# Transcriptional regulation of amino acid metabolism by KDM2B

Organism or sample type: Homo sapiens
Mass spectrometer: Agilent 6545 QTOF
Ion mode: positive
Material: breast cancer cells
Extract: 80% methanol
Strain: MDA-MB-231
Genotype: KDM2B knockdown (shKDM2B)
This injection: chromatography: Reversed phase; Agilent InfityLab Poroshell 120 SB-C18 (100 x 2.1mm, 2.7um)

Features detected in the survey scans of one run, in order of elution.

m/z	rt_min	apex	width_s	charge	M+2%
583.2025	1.66	4.3e5	5	-	-
142.0319	1.66	4.0e5	5	-	-
247.1394	1.66	3.8e5	3	-	-
1124.7385	1.66	3.6e5	3	2	-
362.0102	1.66	3.1e5	7	-	-
631.1690	1.66	3.1e5	4	-	-
321.0853	1.66	3.0e5	5	-	-
540.1606	1.66	2.9e5	4	-	-
173.0907	1.66	2.7e5	5	-	-
269.2830	1.66	2.5e5	133	-	-
933.2481	1.66	2.5e5	5	-	-
304.1135	1.67	2.4e5	5	-	-
141.0907	1.67	2.1e5	32	-	-
1086.7942	1.67	1.8e5	4	-	-
143.0336	1.69	6.5e5	20	-	-
669.0912	1.69	2.8e5	6	-	-
361.0011	1.69	2.1e5	7	-	-
735.1209	1.69	1.5e5	4	-	-
251.0694	1.70	1.5e6	5	-	-
113.0210	1.70	6.2e5	5	-	-
254.5886	1.70	5.8e5	4	-	-
231.0968	1.70	3.9e5	5	-	-
508.1703	1.70	3.7e5	5	-	-
229.1542	1.70	2.9e5	14	-	-
653.1259	1.70	2.2e5	7	-	-
95.0858	1.70	1.9e5	15	-	-
198.0366	1.71	1.1e6	6	-	-
158.0445	1.71	6.8e5	5	-	-
106.0491	1.71	4.2e5	7	-	-
87.0267	1.71	4.0e5	3	-	-
91.0392	1.71	3.7e5	20	-	-
325.1062	1.71	3.1e5	3	-	-
302.1206	1.71	2.4e5	4	-	-
282.1184	1.72	8.5e5	3	-	-
190.9630	1.72	7.4e5	6	-	-
412.1379	1.72	4.8e5	4	-	-
233.9816	1.72	4.3e5	5	-	-
650.9440	1.72	4.1e5	5	-	-
815.0845	1.72	3.7e5	8	1	-
196.1804	1.72	2.9e5	5	-	-
473.1358	1.72	2.7e5	3	-	-
144.6047	1.72	2.3e5	5	-	-
203.2226	1.72	2.0e5	7	-	-
299.1093	1.72	1.7e5	3	-	-
352.0543	1.73	1.3e6	5	1	-
101.0034	1.73	1.1e6	5	-	-
221.9813	1.73	9.3e5	6	-	-
368.1474	1.73	7.1e5	3	1	-
450.2380	1.73	6.8e5	3	-	-
80.0250	1.73	6.6e5	5	-	-
225.6217	1.73	6.1e5	3	2	-
168.0485	1.73	5.2e5	7	-	-
157.0349	1.73	4.6e5	3	-	-
365.1114	1.73	4.4e5	5	-	-
207.9662	1.73	3.8e5	6	-	-
191.1458	1.73	2.3e5	30	-	-
374.0357	1.73	2.0e5	3	-	-
241.0785	1.74	1.4e6	4	1	-
188.0348	1.74	8.8e5	6	-	-
529.9834	1.74	6.2e5	16	-	-
131.0337	1.74	2.8e5	3	-	-
257.0525	1.74	2.4e5	3	-	-
608.0886	1.74	2.4e5	12	-	-
203.0521	1.74	2.0e5	11	-	-
283.2625	1.74	1.9e5	15	-	-
375.1979	1.74	1.6e5	6	-	-
169.0351	1.75	1.3e6	3	-	-
250.0374	1.75	6.6e5	8	-	-
544.0810	1.75	2.3e5	3	-	-
278.1158	1.75	1.9e5	3	-	-
181.1078	1.75	1.6e5	3	-	-
264.1549	1.77	6.5e5	5	-	-
206.1018	1.77	1.9e5	6	-	-
342.0845	1.77	1.6e5	3	-	-
322.1060	1.78	8.6e5	6	1	-
187.1259	1.78	7.7e5	14	-	-
167.0562	1.78	6.7e5	8	-	-
160.1440	1.78	6.3e5	4	-	-
201.0864	1.78	5.2e5	5	-	-
422.0354	1.78	2.4e5	15	-	-
236.9977	1.79	1.6e6	6	-	-
139.0021	1.79	1.5e6	6	-	-
407.0429	1.79	1.4e6	4	1	3
405.2078	1.79	1.0e6	3	1	-
230.9894	1.79	7.3e5	6	1	-
233.1125	1.79	7.1e5	5	-	-
157.0129	1.79	6.7e5	5	-	-
111.0077	1.79	6.0e5	6	-	-
428.0361	1.79	4.8e5	17	-	-
429.0247	1.79	4.5e5	5	1	-
87.0808	1.79	2.7e5	38	-	-
292.9585	1.79	2.1e5	6	-	-
258.9796	1.79	1.9e5	6	-	-
437.9719	1.79	1.8e5	4	-	-
382.1267	1.79	1.8e5	4	-	-
752.9412	1.79	1.8e5	5	1	-
158.0962	1.79	1.7e5	6	-	-
113.0346	1.79	1.6e5	12	-	-
344.0900	1.80	6.5e5	5	1	-
366.0957	1.80	5.9e5	5	1	-
251.1049	1.80	5.8e5	4	1	-
291.9500	1.80	4.7e5	6	-	-
238.0915	1.80	4.4e5	4	-	-
276.9860	1.80	2.4e5	6	-	-
267.1001	1.81	1.4e6	4	-	-
198.2084	1.81	5.4e5	44	-	-
255.0800	1.81	4.9e5	5	2	-
248.1488	1.82	8.3e5	4	-	-
509.1546	1.82	5.1e5	5	1	-
208.0635	1.82	2.5e5	4	-	-
370.1534	1.82	1.8e5	4	-	-
326.0948	1.82	1.5e5	4	-	-
303.1840	1.84	6.1e5	6	-	-
291.0813	1.84	5.1e5	5	1	-
304.1130	1.84	5.1e5	5	1	-
245.0763	1.84	3.5e5	4	-	-
110.0601	1.84	3.4e5	66	-	-
136.9527	1.84	2.2e5	10	-	-
119.0855	1.85	3.9e5	27	-	-
297.0840	1.85	1.6e5	8	-	-
606.9177	1.86	7.4e5	13	-	-
436.1495	1.86	6.7e5	5	1	-
132.1015	1.86	3.4e5	3	-	-
509.0053	1.86	3.3e5	21	-	-
134.0598	1.87	7.8e5	4	-	-
196.0773	1.87	7.3e5	4	-	-
154.0858	1.87	7.1e5	4	-	-
164.9841	1.87	6.9e5	28	-	-
209.0963	1.87	2.8e5	3	-	-
167.9714	1.87	2.6e5	6	-	-
514.1076	1.87	2.2e5	5	1	-
223.0741	1.87	2.0e5	4	-	-
200.9318	1.87	1.6e5	13	-	-
347.1399	1.87	1.6e5	3	-	-
213.0908	1.87	1.5e5	3	-	-
120.9808	1.88	3.8e5	17	-	-
278.5715	1.88	3.6e5	5	-	-
592.9401	1.88	1.9e5	13	-	-
195.0806	1.88	1.9e5	4	-	-
193.9868	1.88	1.5e5	6	-	-
310.0944	1.89	1.2e6	6	1	-
137.0455	1.89	6.0e5	3	-	-
181.9865	1.89	6.0e5	23	-	-
102.9704	1.89	4.8e5	9	-	-
129.1022	1.89	4.0e5	6	-	-
202.1795	1.89	3.4e5	4	-	-
118.9790	1.89	2.3e5	26	-	-
290.1335	1.89	2.1e5	4	-	-
200.1754	1.89	1.7e5	3	-	-
186.0577	1.91	4.7e5	4	-	-
138.0658	1.91	1.9e5	3	-	-
215.1383	1.91	1.6e5	19	-	-
198.7103	1.91	1.6e5	28	-	-
423.1171	1.93	2.7e5	5	-	-
345.1398	1.93	1.5e5	5	-	-
314.0836	1.94	1.2e6	6	-	-
209.1385	1.94	6.4e5	4	2	-
107.0704	1.94	3.7e5	5	-	-
232.0122	1.94	3.3e5	8	-	-
417.2704	1.94	2.3e5	5	-	-
205.0026	1.94	2.1e5	6	-	-
440.0965	1.94	2.0e5	8	-	-
256.0809	1.94	1.5e5	8	-	-
96.0423	1.95	1.4e6	5	-	-
175.1071	1.95	1.4e6	4	-	-
187.1072	1.95	1.3e6	3	-	-
797.2450	1.95	1.2e6	3	1	9
410.1160	1.95	8.6e5	3	1	-
303.0554	1.95	8.1e5	6	-	-
229.9741	1.95	7.8e5	8	-	-
168.0053	1.95	5.7e5	4	-	-
359.0171	1.95	4.5e5	5	-	-
539.1591	1.95	3.8e5	3	-	-
404.0131	1.95	2.9e5	4	-	-
190.1067	1.95	2.9e5	6	-	-
483.9916	1.95	2.7e5	26	-	-
360.1388	1.95	2.4e5	5	-	-
442.0539	1.95	2.2e5	3	-	-
388.1339	1.95	2.1e5	2	-	-
813.2158	1.95	2.0e5	3	-	-
361.1705	1.95	1.9e5	3	-	-
637.0444	1.95	1.7e5	4	-	-
818.9977	1.95	1.6e5	5	-	-
92.0710	1.95	1.5e5	13	-	-
155.0810	1.96	6.2e5	5	-	-
334.0500	1.96	5.1e5	4	-	-
148.0600	1.96	3.9e5	3	-	-
125.0710	1.96	3.2e5	4	-	-
343.0440	1.96	3.2e5	6	-	-
265.0842	1.96	2.9e5	3	-	-
246.1442	1.96	2.9e5	4	-	-
137.0709	1.96	2.3e5	6	-	-
157.0966	1.96	2.2e5	4	-	-
358.0079	1.96	2.2e5	5	-	-
201.1229	1.96	2.0e5	15	-	-
106.0863	1.96	1.9e5	6	-	-
689.9556	1.96	1.9e5	7	1	-
390.0347	1.96	1.8e5	6	-	-
555.1244	1.96	1.7e5	3	-	-
420.1971	1.96	1.6e5	6	-	-
